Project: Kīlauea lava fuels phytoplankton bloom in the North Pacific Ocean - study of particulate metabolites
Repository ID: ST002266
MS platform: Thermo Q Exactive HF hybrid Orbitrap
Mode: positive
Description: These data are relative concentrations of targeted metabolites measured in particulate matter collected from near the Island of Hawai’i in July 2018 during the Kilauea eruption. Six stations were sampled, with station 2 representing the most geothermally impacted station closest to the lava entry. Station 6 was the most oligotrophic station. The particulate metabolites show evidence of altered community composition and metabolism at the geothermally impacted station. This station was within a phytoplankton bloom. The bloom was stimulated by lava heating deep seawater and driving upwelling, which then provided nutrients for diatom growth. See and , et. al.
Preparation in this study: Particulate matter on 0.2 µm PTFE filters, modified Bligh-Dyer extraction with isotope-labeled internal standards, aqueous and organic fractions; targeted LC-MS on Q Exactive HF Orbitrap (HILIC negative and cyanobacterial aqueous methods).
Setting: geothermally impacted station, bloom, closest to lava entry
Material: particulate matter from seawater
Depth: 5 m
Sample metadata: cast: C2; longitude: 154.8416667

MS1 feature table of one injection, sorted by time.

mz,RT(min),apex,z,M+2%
246.6591,11.52,1.7e5,2,-
466.4104,11.53,4.7e4,-,-
103.9559,11.56,2.1e5,-,-
188.5634,11.56,1.3e5,-,-
156.9906,11.57,1.7e5,-,-
102.0260,11.57,6.3e4,-,-
214.9861,11.58,7.1e4,-,-
123.0459,11.58,2.8e5,-,-
131.0350,11.59,5.1e4,-,-
188.5634,11.59,1.2e5,-,-
199.9880,11.60,5.7e5,-,-
95.0496,11.61,8.8e4,-,-
102.0917,11.63,8.1e4,-,-
111.5379,11.63,3.8e4,-,-
156.9906,11.64,1.7e5,-,-
103.9559,11.64,2.2e5,-,-
268.8813,11.64,5.8e4,-,-
131.0350,11.64,4.1e4,-,-
123.0405,11.65,6.6e5,1,-
324.3260,11.65,6.2e4,-,-
156.9906,11.65,1.7e5,-,-
95.0495,11.66,7.7e4,-,-
222.5820,11.66,4.3e4,-,-
124.0414,11.67,8.4e4,-,-
123.5506,11.67,9.7e4,-,-
131.0349,11.67,4.6e4,-,-
183.9885,11.67,4.2e4,-,-
102.0917,11.69,8.4e4,-,-
111.5379,11.69,4.5e4,-,-
156.9906,11.70,2.0e5,-,-
170.4693,11.71,4.5e4,-,-
111.0205,11.72,6.7e5,-,-
102.0261,11.72,4.2e4,-,-
131.0349,11.72,3.9e4,-,-
256.2634,11.72,2.0e5,1,-
284.2947,11.73,3.8e4,-,-
95.0496,11.73,9.7e4,-,-
448.2907,11.73,4.4e4,-,-
114.0174,11.74,4.8e4,-,-
102.0916,11.74,7.9e4,-,-
124.0413,11.75,8.2e4,-,-
141.9835,11.75,6.5e4,-,-
156.9906,11.75,2.1e5,-,-
494.8118,11.75,5.8e4,-,-
535.8383,11.75,5.7e4,-,-
228.9331,11.75,5.6e4,-,-
111.5194,11.75,5.1e4,-,-
188.5634,11.76,1.3e5,-,-
459.2526,11.76,3.8e4,-,-
102.0916,11.76,9.7e4,-,-
111.5380,11.76,4.4e4,-,-
123.0405,11.78,6.2e5,-,-
441.2421,11.78,1.8e5,1,15
95.0496,11.78,1.1e5,-,-
251.0468,11.78,6.6e4,-,-
222.5797,11.78,5.5e4,-,-
102.0916,11.79,8.9e4,-,-
524.4525,11.79,7.4e4,1,-
209.0767,11.79,9.0e4,-,-
156.9906,11.80,1.6e5,-,-
115.5574,11.80,4.5e4,-,-
476.2794,11.81,3.6e5,1,11
183.9885,11.81,4.0e4,-,-
481.2346,11.81,4.7e4,-,-
123.0405,11.83,6.4e5,-,-
102.0917,11.83,9.0e4,-,-
169.0088,11.83,5.0e4,-,-
102.0258,11.84,4.3e4,-,-
111.0205,11.84,6.3e5,-,-
131.0350,11.84,4.6e4,-,-
111.5379,11.85,4.4e4,-,-
188.5634,11.86,1.4e5,-,-
124.0414,11.86,8.0e4,-,-
358.3680,11.87,5.3e4,-,-
131.0351,11.87,5.3e4,-,-
224.9885,11.87,5.1e4,-,-
156.9906,11.89,1.7e5,-,-
303.8837,11.89,7.4e4,-,-
222.5807,11.89,5.7e4,-,-
125.0454,11.89,4.9e4,-,-
102.0917,11.90,1.1e5,-,-
171.1379,11.91,3.2e5,1,-
403.3055,11.91,1.9e5,1,-
409.3135,11.91,4.0e4,-,-
420.3319,11.92,8.3e5,1,3
102.0259,11.92,4.4e4,-,-
340.3210,11.92,6.6e4,1,-
282.2791,11.94,2.0e5,1,-
123.0405,11.96,6.0e5,-,-
102.0425,11.97,4.3e4,-,-
188.5633,11.99,1.1e5,-,-
111.0236,11.99,4.0e4,-,-
582.4943,12.00,5.8e4,1,-
91.0296,12.00,1.2e5,-,-
156.9906,12.02,2.8e5,-,-
494.8116,12.02,1.3e5,-,-
270.9097,12.02,4.9e4,-,-
111.0205,12.02,6.8e5,-,-
124.0413,12.02,9.4e4,-,-
188.5633,12.03,1.0e5,-,-
111.0206,12.05,6.1e5,-,-
102.0917,12.05,9.1e4,-,-
222.5819,12.05,4.4e4,-,-
183.9884,12.07,4.2e4,-,-
111.0205,12.10,7.0e5,-,-
156.9906,12.10,2.8e5,-,-
302.8861,12.12,5.7e4,-,-
131.0349,12.12,5.0e4,-,-
260.6747,12.12,2.0e5,2,-
359.3156,12.12,1.9e5,1,-
535.8386,12.12,1.5e5,-,-
188.5634,12.12,1.2e5,-,-
341.3050,12.12,9.0e4,-,-
443.2681,12.12,6.6e4,-,-
287.3968,12.12,4.1e4,-,-
240.1614,12.13,1.4e5,2,-
222.5802,12.13,6.3e4,-,-
196.5497,12.13,4.4e4,-,-
111.5378,12.13,4.0e4,-,-
133.0327,12.13,3.9e4,-,-
172.9564,12.14,9.0e5,1,-
199.9880,12.14,8.4e5,1,-
123.0405,12.14,8.1e5,1,-
130.5334,12.14,6.7e5,-,-
112.0182,12.14,5.9e5,-,-
109.5219,12.14,5.9e5,-,-
132.5313,12.14,4.9e5,-,-
95.0443,12.14,3.7e5,-,-
113.9639,12.14,3.4e5,-,-
303.8838,12.14,3.1e5,-,-
94.5459,12.14,3.1e5,-,-
244.9573,12.14,2.0e5,-,-
111.5222,12.14,1.5e5,-,-
170.4693,12.14,1.5e5,-,-
158.9861,12.14,1.5e5,-,-
246.9544,12.14,1.4e5,-,-
132.0353,12.14,1.3e5,-,-
494.8119,12.14,1.2e5,-,-
190.9826,12.14,1.1e5,-,-
141.9835,12.14,1.1e5,-,-
226.9912,12.14,1.0e5,-,-
185.9647,12.14,1.0e5,-,-
285.9838,12.14,9.8e4,-,-
254.9861,12.14,9.5e4,-,-
226.0121,12.14,9.3e4,-,-
228.9331,12.14,9.1e4,-,-
166.9908,12.14,8.9e4,-,-
198.0170,12.14,8.8e4,-,-
90.5074,12.14,8.7e4,-,-
184.9856,12.14,7.9e4,-,-
133.5301,12.14,7.7e4,-,-
170.9609,12.14,7.7e4,-,-
111.5194,12.14,7.6e4,-,-
113.0170,12.14,7.5e4,-,-
117.0281,12.14,6.9e4,-,-
248.1475,12.14,5.8e4,-,-
183.9885,12.14,5.8e4,-,-
287.9808,12.14,5.8e4,-,-
146.0204,12.14,5.5e4,-,-
217.9786,12.14,5.1e4,-,-
94.5441,12.14,5.1e4,-,-
129.5357,12.14,4.3e4,-,-
112.5199,12.14,4.2e4,-,-
171.9594,12.14,4.1e4,-,-
90.0088,12.14,3.8e4,-,-
188.5634,12.15,1.2e5,-,-
214.9831,12.15,5.7e4,-,-
95.5460,12.15,4.2e4,-,-
95.0496,12.16,8.6e4,-,-
111.5379,12.17,4.5e4,-,-
111.0205,12.18,7.4e5,-,-
111.0205,12.19,6.6e5,-,-
95.0496,12.19,9.1e4,-,-
90.0088,12.20,3.9e4,-,-
102.0917,12.21,1.1e5,-,-
211.9843,12.22,1.7e5,-,-
428.3372,12.22,5.9e4,-,-
222.5818,12.22,4.7e4,-,-
131.0350,12.26,5.8e4,-,-
102.0423,12.26,4.5e4,-,-
200.0076,12.27,8.0e5,-,-
111.0205,12.27,6.1e5,-,-
131.0350,12.27,3.9e4,-,-
271.2744,12.28,5.5e5,1,-
102.0917,12.29,9.5e4,-,-
95.0495,12.29,6.8e4,-,-
131.0350,12.31,4.8e4,-,-
91.0296,12.32,1.2e5,-,-
95.0496,12.32,7.1e4,-,-
222.5820,12.34,5.0e4,-,-
199.9880,12.36,5.2e5,-,-
124.0413,12.38,9.4e4,-,-
284.2948,12.39,1.9e5,1,-
99.0141,12.39,4.3e4,-,-
123.0405,12.40,6.0e5,-,-
188.5634,12.40,1.1e5,-,-
102.0258,12.40,4.6e4,-,-
95.0496,12.41,7.1e4,-,-
102.0917,12.42,1.1e5,-,-
131.0350,12.43,5.4e4,-,-
156.9906,12.43,1.9e5,-,-
188.5633,12.43,9.8e4,-,-
222.5813,12.43,5.4e4,-,-
111.0205,12.45,7.4e5,-,-
103.9559,12.45,2.3e5,-,-
111.0205,12.46,6.8e5,-,-
156.9906,12.47,2.1e5,-,-
183.9884,12.47,3.8e4,-,-
146.0204,12.48,3.8e4,-,-
303.8837,12.48,1.9e5,-,-
109.5243,12.48,6.9e4,-,-
198.0170,12.48,6.3e4,-,-
111.0205,12.49,8.7e5,-,-
123.0405,12.49,7.7e5,1,-
199.9880,12.49,6.2e5,1,-
156.9906,12.49,3.6e5,-,-
181.0144,12.49,2.9e5,-,-
153.9933,12.49,2.7e5,-,-
244.9573,12.49,2.2e5,-,-
165.9829,12.49,1.9e5,-,-
535.8385,12.49,1.8e5,-,-
494.8118,12.49,1.6e5,-,-
246.9544,12.49,1.3e5,-,-
141.9835,12.49,1.2e5,-,-
228.9331,12.49,1.1e5,-,-
183.0099,12.49,1.0e5,-,-
170.4693,12.49,8.3e4,-,-
285.9837,12.49,8.3e4,-,-
226.9911,12.49,8.0e4,-,-
190.9825,12.49,7.3e4,-,-
185.9646,12.49,7.2e4,-,-
140.9512,12.49,7.0e4,-,-
195.0200,12.49,6.9e4,-,-
254.9860,12.49,6.7e4,-,-
150.9958,12.49,6.6e4,-,-
287.9808,12.49,5.9e4,-,-
181.9882,12.49,4.4e4,-,-
533.8429,12.49,4.0e4,-,-
124.9565,12.49,3.9e4,-,-
492.8163,12.49,3.8e4,-,-
203.9307,12.49,3.8e4,-,-
302.8860,12.49,3.7e4,-,-
126.9721,12.49,3.7e4,-,-
192.0223,12.49,5.7e4,-,-
102.0917,12.50,1.1e5,-,-
188.5634,12.51,1.0e5,-,-
112.5199,12.51,4.1e4,-,-
94.5460,12.52,2.2e5,-,-
131.0351,12.52,7.3e4,-,-
114.0174,12.52,3.9e4,-,-
95.0496,12.53,7.6e4,-,-
293.9303,12.53,4.4e4,-,-
102.0917,12.57,1.1e5,-,-
124.0415,12.57,7.4e4,-,-
111.0205,12.58,7.6e5,-,-
188.5634,12.58,9.4e4,-,-
102.0426,12.58,4.3e4,-,-
156.9906,12.59,1.8e5,-,-
105.0451,12.60,1.1e5,-,-
131.0350,12.60,5.7e4,-,-
228.1958,12.60,4.7e4,-,-
156.9906,12.64,1.7e5,-,-
102.0266,12.64,4.4e4,-,-
131.0350,12.67,5.8e4,-,-
169.0087,12.68,4.6e4,-,-
124.0413,12.69,7.6e4,-,-
199.9880,12.69,4.4e5,-,-
95.0495,12.69,6.7e4,-,-
111.0205,12.70,6.3e5,-,-
297.2788,12.70,8.8e4,-,-
657.4363,12.70,8.6e4,1,-
348.1952,12.70,3.8e4,-,-
674.4629,12.70,5.5e5,1,12
545.3113,12.70,9.3e4,1,-
601.3738,12.70,5.2e4,1,-
489.2486,12.70,4.3e4,-,-
527.3007,12.70,3.8e4,-,-
95.0495,12.71,6.1e4,-,-
131.0350,12.71,5.2e4,-,-
222.5801,12.72,5.3e4,-,-
111.0205,12.73,8.1e5,-,-
384.3473,12.73,2.6e5,1,-
156.9906,12.73,2.1e5,-,-
338.3417,12.74,2.7e5,1,-
228.1958,12.74,9.7e4,-,-
244.1907,12.74,4.6e4,-,-
103.9559,12.76,2.1e5,-,-
123.0405,12.78,6.2e5,1,-
156.9906,12.78,2.6e5,-,-
535.8386,12.78,1.2e5,-,-
494.8119,12.78,9.6e4,-,-
111.0205,12.79,6.9e5,-,-
303.8838,12.81,1.5e5,-,-
198.0170,12.81,6.3e4,-,-
169.0088,12.81,4.1e4,-,-
103.9559,12.83,2.3e5,-,-
111.0205,12.84,7.9e5,-,-
190.9825,12.84,6.7e4,-,-
102.0258,12.84,4.5e4,-,-
144.9678,12.85,3.8e4,-,-
99.0140,12.86,4.5e4,-,-
474.3135,12.86,1.0e5,1,-
131.0351,12.88,5.3e4,-,-
156.9906,12.89,2.2e5,-,-
244.9573,12.89,1.4e5,-,-
226.9912,12.89,5.7e4,-,-
535.8386,12.90,1.1e5,-,-
246.9543,12.90,1.0e5,-,-
170.4693,12.90,5.7e4,-,-
199.0139,12.90,1.6e5,-,-
124.0413,12.91,8.2e4,-,-
111.0205,12.93,8.7e5,-,-
199.9880,12.93,5.1e5,-,-
156.9906,12.93,2.7e5,-,-
214.9862,12.93,9.2e4,-,-
222.5800,12.93,4.9e4,-,-
183.9884,12.94,4.1e4,-,-
371.3156,12.94,4.7e4,-,-
102.0425,12.94,4.4e4,-,-
103.9559,12.95,2.1e5,-,-
156.9906,12.98,1.9e5,-,-
102.0423,12.98,4.4e4,-,-
131.0350,13.00,4.7e4,-,-
172.9564,13.03,6.3e5,-,-
199.9880,13.03,6.0e5,1,-
112.0182,13.03,5.7e5,-,-
303.8837,13.03,3.4e5,-,-
205.0172,13.03,3.1e5,-,-
156.9906,13.03,3.0e5,-,-
108.0232,13.03,2.7e5,-,-
244.9573,13.03,2.2e5,-,-
535.8385,13.03,2.2e5,-,-
494.8118,13.03,2.0e5,-,-
170.4693,13.03,1.6e5,-,-
130.5217,13.03,1.4e5,-,-
246.9544,13.03,1.3e5,-,-
132.0352,13.03,1.3e5,-,-
190.9826,13.03,1.1e5,-,-
111.5222,13.03,1.1e5,-,-
226.9911,13.03,9.6e4,-,-
185.9647,13.03,9.5e4,-,-
228.9331,13.03,9.3e4,-,-
212.9859,13.03,8.9e4,-,-
207.0175,13.03,8.8e4,-,-
285.9838,13.03,8.2e4,-,-
254.9861,13.03,7.6e4,-,-
287.9809,13.03,7.1e4,-,-
111.5194,13.03,6.6e4,-,-
113.0170,13.03,6.6e4,-,-
146.0205,13.03,6.1e4,-,-
90.5074,13.03,6.0e4,-,-
130.0349,13.03,5.1e4,-,-
226.0121,13.03,5.1e4,-,-
133.0330,13.03,4.9e4,-,-
183.9885,13.03,4.9e4,-,-
302.8861,13.03,4.6e4,-,-
533.8430,13.03,3.9e4,-,-
270.9098,13.03,3.9e4,-,-
123.0405,13.03,6.4e5,-,-
198.0171,13.03,5.8e4,-,-
237.0200,13.04,4.7e4,-,-
102.0421,13.04,3.8e4,-,-
156.9906,13.05,2.3e5,-,-
90.0088,13.05,4.1e4,-,-
222.5816,13.05,4.7e4,-,-
95.0496,13.06,6.8e4,-,-
111.5411,13.06,2.1e5,-,-
167.5484,13.06,4.2e4,-,-
124.0414,13.07,7.8e4,-,-
102.0259,13.08,4.1e4,-,-
102.0917,13.09,1.2e5,-,-
188.5634,13.09,1.0e5,-,-
338.3417,13.10,8.8e5,1,2
102.0917,13.10,1.1e5,-,-
131.0350,13.10,4.7e4,-,-
111.5379,13.10,4.6e4,-,-
91.0296,13.11,1.3e5,-,-
391.2843,13.11,3.2e5,1,-
199.9880,13.12,3.8e5,1,-
111.0206,13.14,4.8e5,-,-
131.0350,13.14,5.5e4,-,-
143.0604,13.16,2.8e5,-,-
628.1950,13.16,4.6e4,-,-
172.9564,13.18,5.2e5,-,-
109.5244,13.18,4.9e4,-,-
124.0411,13.19,7.4e4,-,-
222.5813,13.20,4.5e4,-,-
95.0496,13.23,7.0e4,-,-
131.0350,13.24,4.8e4,-,-
199.9880,13.26,3.6e5,-,-
172.9564,13.27,4.4e5,-,-
95.0496,13.27,6.3e4,-,-
103.9559,13.27,2.2e5,-,-
131.0350,13.27,4.0e4,-,-
111.0205,13.28,6.7e5,-,-
494.8117,13.29,1.0e5,-,-
535.8386,13.29,9.3e4,-,-
132.0353,13.29,8.8e4,-,-
303.8838,13.29,7.3e4,-,-
124.0414,13.29,7.2e4,-,-
